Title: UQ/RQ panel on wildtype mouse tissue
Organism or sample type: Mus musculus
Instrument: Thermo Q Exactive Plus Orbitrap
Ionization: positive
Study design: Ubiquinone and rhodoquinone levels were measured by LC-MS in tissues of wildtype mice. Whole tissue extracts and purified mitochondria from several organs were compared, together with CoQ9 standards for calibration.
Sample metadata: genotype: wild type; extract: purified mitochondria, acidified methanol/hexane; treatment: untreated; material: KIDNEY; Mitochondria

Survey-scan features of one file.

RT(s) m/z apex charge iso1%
649 740.621 3.5e4 - -
650 800.549 1.0e5 1 51
650 799.666 6.9e4 - -
650 943.494 4.6e4 - -
650 890.579 6.7e4 - -
650 674.512 4.9e4 - -
650 796.591 1.1e5 - -
650 845.561 7.0e4 - -
650 875.723 4.0e4 - -
651 763.570 1.0e5 - -
651 862.615 4.4e4 - -
651 908.489 3.9e4 - -
651 943.488 4.2e4 - -
651 879.589 5.3e4 - -
651 912.576 1.3e5 - -
651 796.500 1.1e5 - -
651 880.605 8.5e4 - -
651 863.568 3.9e4 - -
651 913.596 5.2e4 - -
651 864.452 4.0e4 - -
651 854.545 3.9e4 - -
651 799.677 7.0e4 - -
651 771.598 3.7e4 - -
652 797.514 6.7e4 - -
652 832.236 3.6e4 - -
652 722.506 3.8e4 - -
652 770.583 1.0e5 - -
652 706.555 5.2e4 - -
652 724.734 4.3e4 - -
652 747.499 7.0e4 - -
652 942.477 5.1e4 - -
652 875.477 3.6e4 - -
653 796.590 1.1e5 - -
653 874.463 5.7e4 - -
653 798.535 5.6e4 - -
653 926.546 4.3e4 - -
653 864.429 4.2e4 - -
653 886.539 8.7e4 - -
653 879.586 5.8e4 - -
654 861.535 6.8e4 - -
654 869.463 4.2e4 - -
654 882.485 8.4e4 - -
654 856.442 3.5e4 - -
654 892.493 6.1e4 - -
654 851.472 4.9e4 - -
654 858.492 9.1e4 - -
654 942.483 6.8e4 - -
654 893.508 4.1e4 - -
654 823.444 5.2e4 - -
654 944.498 4.9e4 - -
654 856.449 3.9e4 - -
655 884.525 8.4e4 - -
655 965.477 5.2e4 - -
655 842.441 6.3e4 - -
655 804.453 5.4e4 1 58
655 826.469 4.2e4 - -
655 821.457 4.1e4 - -
655 967.473 3.9e4 - -
655 860.514 9.3e4 - -
655 870.456 4.7e4 - -
655 874.462 6.0e4 - -
655 875.476 4.5e4 - -
655 896.471 3.6e4 - -
655 846.460 3.6e4 - -
655 780.443 7.8e4 1 55
655 805.584 5.7e4 - -
655 845.542 5.7e4 - -
656 846.446 3.7e4 - -
656 843.463 3.8e4 - -
656 858.503 8.9e4 - -
656 820.455 7.7e4 - -
656 828.542 1.1e5 - -
656 926.532 4.1e4 - -
656 862.486 5.3e4 - -
656 831.437 4.4e4 - -
656 840.438 3.8e4 1 58
656 864.448 4.3e4 - -
657 804.566 8.4e4 - -
657 832.235 3.6e4 - -
657 824.451 1.6e5 1 47
657 706.559 5.4e4 - -
657 879.562 4.9e4 - -
657 865.454 4.0e4 - -
657 830.430 6.4e4 - -
657 856.460 3.8e4 - -
657 804.589 9.6e4 - -
657 884.514 7.3e4 - -
657 852.538 4.6e4 - -
657 780.421 1.2e5 - -
657 830.452 7.1e4 - -
657 890.443 4.1e4 - -
657 868.456 1.2e5 - -
657 870.442 7.4e4 - -
657 848.446 6.0e4 - -
658 750.645 4.1e4 - -
658 965.478 3.7e4 - -
658 823.453 1.1e5 - -
658 940.458 4.4e4 - -
658 875.474 3.9e4 - -
658 946.501 4.6e4 - -
658 895.505 4.1e4 - -
658 864.449 4.0e4 - -
658 869.444 7.4e4 - -
658 894.477 5.4e4 - -
658 967.482 5.0e4 1 81
658 943.486 1.3e5 1 69
658 798.453 6.5e4 1 57
658 797.580 5.0e4 1 58
658 805.456 3.6e4 - -
658 831.440 5.4e4 - -
658 706.544 4.9e4 1 43
658 822.611 7.3e4 - -
658 884.525 6.2e4 - -
658 893.454 4.6e4 - -
659 781.428 8.2e4 - -
659 892.463 7.4e4 - -
659 826.451 4.9e4 - -
659 884.516 6.8e4 - -
659 908.483 5.1e4 - -
659 845.567 5.7e4 - -
659 852.562 4.6e4 - -
659 833.245 4.0e4 - -
660 722.490 3.8e4 - -
660 947.485 3.9e4 - -
660 914.583 3.5e4 - -
660 750.646 4.6e4 - -
660 831.459 4.1e4 - -
660 896.498 3.8e4 - -
660 797.582 5.0e4 - -
661 845.542 5.8e4 - -
661 894.489 5.0e4 - -
661 842.460 4.2e4 - -
661 856.566 3.7e4 - -
661 893.474 4.1e4 - -
661 890.603 7.3e4 - -
661 863.512 4.4e4 - -
661 614.521 4.3e4 - -
661 800.559 7.7e4 - -
661 852.555 5.3e4 1 41
661 804.587 1.0e5 - -
661 848.448 3.9e4 - -
662 861.549 6.2e4 - -
662 830.558 8.7e4 - -
662 822.440 8.6e4 - -
662 856.454 3.6e4 - -
662 875.480 3.5e4 - -
662 840.590 5.8e4 - -
662 934.546 5.1e4 - -
662 854.565 4.7e4 - -
663 833.238 3.8e4 - -
663 797.578 5.1e4 - -
663 870.460 3.6e4 - -
663 852.559 4.9e4 - -
664 804.463 4.3e4 - -
664 831.564 3.6e4 - -
664 856.463 4.1e4 - -
664 913.561 5.5e4 - -
664 863.571 4.3e4 - -
664 802.546 3.6e4 - -
665 934.554 5.1e4 - -
665 874.476 6.0e4 1 65
665 750.645 4.8e4 - -
665 927.531 4.1e4 - -
665 893.515 3.7e4 - -
665 845.560 6.7e4 - -
666 965.480 3.9e4 - -
666 848.450 3.6e4 - -
666 802.538 3.9e4 - -
666 799.664 6.1e4 - -
666 892.486 5.9e4 - -
666 797.590 4.9e4 - -
666 805.584 4.4e4 - -
666 926.533 6.3e4 - -
666 804.469 5.7e4 - -
666 925.505 9.8e4 - -
667 854.560 5.2e4 - -
667 826.464 4.5e4 - -
667 770.592 1.1e5 - -
667 614.525 4.9e4 - -
667 908.494 3.7e4 - -
667 861.534 5.9e4 - -
668 750.644 4.7e4 - -
668 826.477 4.0e4 - -
668 613.518 1.2e5 - -
668 799.675 6.4e4 - -
668 771.591 4.1e4 - -
668 856.476 3.7e4 - -
668 875.483 4.3e4 - -
669 798.543 5.6e4 - -
669 852.560 4.7e4 - -
669 706.540 4.0e4 - -
669 826.495 4.1e4 - -
669 884.531 8.4e4 - -
669 730.569 4.6e4 - -
669 766.247 3.7e4 - -
669 848.608 3.6e4 - -
670 890.604 7.6e4 - -
670 868.474 4.7e4 - -
670 874.498 5.2e4 - -
670 871.565 3.9e4 - -
